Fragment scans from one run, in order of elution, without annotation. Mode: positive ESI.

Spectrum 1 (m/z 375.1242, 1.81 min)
**BIG PEAKS, 30-100%** 375.125
**MID-SIZE PEAKS, 10-30%** 373.222	373.101	241.065	233.088	232.031	150.068	149.060
**SMALL PEAKS, 0-10%** 357.201	331.173	285.017	283.005	273.087	273.055	217.094

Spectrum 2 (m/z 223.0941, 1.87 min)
**BIG PEAKS, 30-100%** 223.097
**SMALL PEAKS, 0-10%** 213.065	209.254	207.108	205.124	205.084	199.020	198.939	195.061	170.060	135.080	74.948

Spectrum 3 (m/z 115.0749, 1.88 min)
**BIG PEAKS, 30-100%** 115.077
**MID-SIZE PEAKS, 10-30%** 97.048

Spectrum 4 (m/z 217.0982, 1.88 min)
**BIG PEAKS, 30-100%** 201.116	197.010	183.099	181.094	170.151	145.080	144.079	105.034
**MID-SIZE PEAKS, 10-30%** 199.113	189.019	184.009	143.995

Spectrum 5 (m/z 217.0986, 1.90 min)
**BIG PEAKS, 30-100%** 217.097	215.012	204.053	201.115	183.093	144.083
**MID-SIZE PEAKS, 10-30%** 207.980	181.092	144.050	127.116	105.022

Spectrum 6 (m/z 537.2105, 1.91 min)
**BIG PEAKS, 30-100%** 338.113	337.105
**MID-SIZE PEAKS, 10-30%** 225.112
**SMALL PEAKS, 0-10%** 337.041	223.096

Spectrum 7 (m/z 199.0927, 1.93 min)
**BIG PEAKS, 30-100%** 199.092	181.085
**MID-SIZE PEAKS, 10-30%** 181.135	176.955	155.076	141.079	99.052
**SMALL PEAKS, 0-10%** 183.109	180.941	105.030

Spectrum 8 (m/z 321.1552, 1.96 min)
**BIG PEAKS, 30-100%** 321.151	303.141
**MID-SIZE PEAKS, 10-30%** 319.256	319.211	279.203	164.031
**SMALL PEAKS, 0-10%** 319.142	319.114	289.015	283.051	248.059

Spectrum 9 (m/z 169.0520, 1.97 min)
**BIG PEAKS, 30-100%** 152.070	141.058	126.026	122.099	109.029
**MID-SIZE PEAKS, 10-30%** 151.070	123.075

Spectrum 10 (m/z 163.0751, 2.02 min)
**BIG PEAKS, 30-100%** 163.079
**MID-SIZE PEAKS, 10-30%** 139.983	105.035
**SMALL PEAKS, 0-10%** 127.075	116.028	87.004

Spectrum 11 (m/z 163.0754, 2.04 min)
**BIG PEAKS, 30-100%** 163.073
**SMALL PEAKS, 0-10%** 160.172

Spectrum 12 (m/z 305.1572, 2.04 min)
**BIG PEAKS, 30-100%** 305.159
**SMALL PEAKS, 0-10%** 303.116	303.085	300.174	286.126	270.090	267.048	231.043	204.079	191.004	164.026	163.036	149.071	138.061	137.058

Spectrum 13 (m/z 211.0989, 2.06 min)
**BIG PEAKS, 30-100%** 211.095	149.060
**MID-SIZE PEAKS, 10-30%** 157.075	155.080	93.075
**SMALL PEAKS, 0-10%** 105.032

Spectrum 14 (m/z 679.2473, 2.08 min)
**BIG PEAKS, 30-100%** 365.137	337.104
**MID-SIZE PEAKS, 10-30%** 366.142
**SMALL PEAKS, 0-10%** 367.143	366.096	365.048	338.101

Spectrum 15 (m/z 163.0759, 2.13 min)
**BIG PEAKS, 30-100%** 163.078
**MID-SIZE PEAKS, 10-30%** 106.042
**SMALL PEAKS, 0-10%** 105.033	103.040

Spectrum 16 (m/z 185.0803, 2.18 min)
**BIG PEAKS, 30-100%** 185.077	154.067
**MID-SIZE PEAKS, 10-30%** 170.063	166.050	153.058	123.082
**SMALL PEAKS, 0-10%** 167.063	166.118	153.015	139.065	125.068

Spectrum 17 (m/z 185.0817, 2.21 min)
**BIG PEAKS, 30-100%** 185.078
**MID-SIZE PEAKS, 10-30%** 167.103	155.008	153.061	133.045	125.060	107.083
**SMALL PEAKS, 0-10%** 179.974	170.056	169.084	167.078	167.021	166.040	162.911	154.067	143.165

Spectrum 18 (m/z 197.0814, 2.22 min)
**BIG PEAKS, 30-100%** 197.084	179.077
**MID-SIZE PEAKS, 10-30%** 151.036
**SMALL PEAKS, 0-10%** 182.807	182.043	179.046	163.064	145.056	137.059	135.043	125.037	123.032	105.047	105.032

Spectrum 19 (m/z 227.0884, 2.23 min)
**BIG PEAKS, 30-100%** 227.087	209.087	197.068	167.076	153.054
**MID-SIZE PEAKS, 10-30%** 215.094	211.099	210.085	209.071	208.995	203.025	196.034	195.038	191.109	181.119	181.083	179.012	173.100	167.034	164.045	149.061	149.039	131.092	127.115	105.027
**SMALL PEAKS, 0-10%** 90.947

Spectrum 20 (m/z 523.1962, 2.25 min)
**BIG PEAKS, 30-100%** 338.107	337.107
**MID-SIZE PEAKS, 10-30%** 209.082
**SMALL PEAKS, 0-10%** 349.038	337.030

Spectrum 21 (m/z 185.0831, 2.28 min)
**BIG PEAKS, 30-100%** 185.084
**MID-SIZE PEAKS, 10-30%** 179.955	153.044
**SMALL PEAKS, 0-10%** 123.083

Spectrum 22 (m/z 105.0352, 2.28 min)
**BIG PEAKS, 30-100%** 105.036
**MID-SIZE PEAKS, 10-30%** 105.074	105.015
**SMALL PEAKS, 0-10%** 105.469	105.350

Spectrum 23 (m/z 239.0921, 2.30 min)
**BIG PEAKS, 30-100%** 239.089	163.071
**MID-SIZE PEAKS, 10-30%** 215.037	148.112	123.048	113.061	97.059
**SMALL PEAKS, 0-10%** 235.048	212.094	165.170	130.101

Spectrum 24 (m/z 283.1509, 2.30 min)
**BIG PEAKS, 30-100%** 273.024	267.060	265.257	261.049	247.243	223.123	196.170	192.188	163.106	133.061
**MID-SIZE PEAKS, 10-30%** 281.150	266.194	265.139	265.094	262.992	249.096	249.047	248.224	223.245	213.013	205.085	181.062	153.120	139.101	133.078	129.082	125.106	123.106	98.105
**SMALL PEAKS, 0-10%** 281.058	237.082

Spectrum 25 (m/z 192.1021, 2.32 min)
**BIG PEAKS, 30-100%** 192.102
**SMALL PEAKS, 0-10%** 141.094

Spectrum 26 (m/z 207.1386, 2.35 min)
**BIG PEAKS, 30-100%** 191.121	189.128	183.065	150.061	149.096	149.064	128.943	123.117	105.034

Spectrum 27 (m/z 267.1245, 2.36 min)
**BIG PEAKS, 30-100%** 265.143	261.061	258.759	251.121	251.076	249.149	217.079	208.051	205.089	202.045	175.073	167.070	127.078	121.061	107.080

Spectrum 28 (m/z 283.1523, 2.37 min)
**BIG PEAKS, 30-100%** 283.153	265.138
**MID-SIZE PEAKS, 10-30%** 281.128	276.072	267.055	265.213	261.052	259.028	254.886	241.208	215.023	213.172	210.045	206.134	199.156	195.108	191.194	185.117	180.006	167.131	167.104	157.114	152.072	149.062	135.115	121.107	111.086	99.050
**SMALL PEAKS, 0-10%** 277.068	267.149	247.243	223.999	184.146	183.090	165.094	130.096

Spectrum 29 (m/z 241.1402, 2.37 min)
**BIG PEAKS, 30-100%** 241.142
**MID-SIZE PEAKS, 10-30%** 225.048	223.110	222.105	205.107	205.045	201.061	195.091	192.026	165.082	164.073	163.115	127.053	124.116	105.042	95.086
**SMALL PEAKS, 0-10%** 183.102	177.095

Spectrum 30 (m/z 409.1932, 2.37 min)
**BIG PEAKS, 30-100%** 409.191
**MID-SIZE PEAKS, 10-30%** 209.072	193.045	183.075
**SMALL PEAKS, 0-10%** 407.096	407.028	391.196	365.127	339.227	331.094	313.093	312.303	311.114	295.093	290.095	285.085	271.097	267.151	261.065	259.064	249.034	246.145	235.082	227.127	223.155	223.133	216.998	205.138	191.108	183.047	181.116	164.029	163.024	123.045	121.061	107.085

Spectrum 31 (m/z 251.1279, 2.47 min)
**BIG PEAKS, 30-100%** 251.125	215.081	201.083
**MID-SIZE PEAKS, 10-30%** 249.143	232.122	211.088	191.105	182.117	158.075	123.122
**SMALL PEAKS, 0-10%** 153.095

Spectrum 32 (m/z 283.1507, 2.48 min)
**BIG PEAKS, 30-100%** 283.153
**MID-SIZE PEAKS, 10-30%** 281.134
**SMALL PEAKS, 0-10%** 266.257	266.064	265.257	265.145	265.027	262.046	259.952	248.252	247.243	247.197	247.138	236.103	227.996	225.223	224.184	214.189	201.187	199.185	199.157	185.143	183.143	183.096	181.165	171.139	169.085	166.170	165.094	165.012	164.054	163.153	137.102	111.050	105.033	95.083

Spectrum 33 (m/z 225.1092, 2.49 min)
**BIG PEAKS, 30-100%** 225.113	207.136	143.111
**MID-SIZE PEAKS, 10-30%** 208.114	207.031	205.106	181.039	167.055	166.121	165.102	109.059
**SMALL PEAKS, 0-10%** 207.094	97.930

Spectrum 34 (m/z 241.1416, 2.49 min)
**BIG PEAKS, 30-100%** 241.140	225.082	223.105	206.196
**MID-SIZE PEAKS, 10-30%** 235.961	223.147	223.033	211.104	197.083	195.120	181.125	181.090	171.112	167.073	164.079	162.057	141.091	119.090	115.036	111.079	111.046	107.084	105.029	95.087
**SMALL PEAKS, 0-10%** 148.163

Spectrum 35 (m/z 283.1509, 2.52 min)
**BIG PEAKS, 30-100%** 283.155
**MID-SIZE PEAKS, 10-30%** 265.145
**SMALL PEAKS, 0-10%** 281.139	281.107	267.142	265.243	260.972	253.103	248.250	247.224	247.138	243.036	233.078	227.210	223.127	215.018	207.131	201.036	193.122	182.156	179.043	178.981	177.161	167.038	165.092	159.065	153.132	151.075	134.072	125.091	122.102	109.064	107.118	95.046	87.076	83.065

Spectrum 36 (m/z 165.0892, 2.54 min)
**BIG PEAKS, 30-100%** 165.087
**MID-SIZE PEAKS, 10-30%** 161.988	105.035
**SMALL PEAKS, 0-10%** 124.085

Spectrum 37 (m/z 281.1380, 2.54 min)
**BIG PEAKS, 30-100%** 279.102	273.153	265.254	265.147	265.118	265.094	261.181	239.126	188.109	185.022	131.073	124.918
**MID-SIZE PEAKS, 10-30%** 265.225	247.245	247.115	233.144	204.042	173.132	167.140	164.139	139.112	129.134	127.153	83.085

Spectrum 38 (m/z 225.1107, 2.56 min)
**BIG PEAKS, 30-100%** 225.109
**MID-SIZE PEAKS, 10-30%** 182.087	173.132	165.127	99.050
**SMALL PEAKS, 0-10%** 209.101	207.129	190.119	189.133	179.089	177.046	161.102	155.083	155.044	148.047	106.031	105.036	97.008

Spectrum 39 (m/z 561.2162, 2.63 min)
**BIG PEAKS, 30-100%** 387.132
**MID-SIZE PEAKS, 10-30%** 389.148	389.121	388.138	249.063	231.054	213.044
**SMALL PEAKS, 0-10%** 527.162	527.108	385.109	337.100	249.019	231.097	195.037

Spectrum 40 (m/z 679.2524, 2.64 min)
**BIG PEAKS, 30-100%** 365.134	337.105
**MID-SIZE PEAKS, 10-30%** 366.142
**SMALL PEAKS, 0-10%** 338.104

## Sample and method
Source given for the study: environmental samples
Acquired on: maXis
Treatment: cadaver decomposition
Method: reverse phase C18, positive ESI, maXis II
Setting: semi-arid steppe facility
Material: soil swab near human cadaver
Study: Postmortem interval prediction using metabolomics - Soil samples during body decomposition
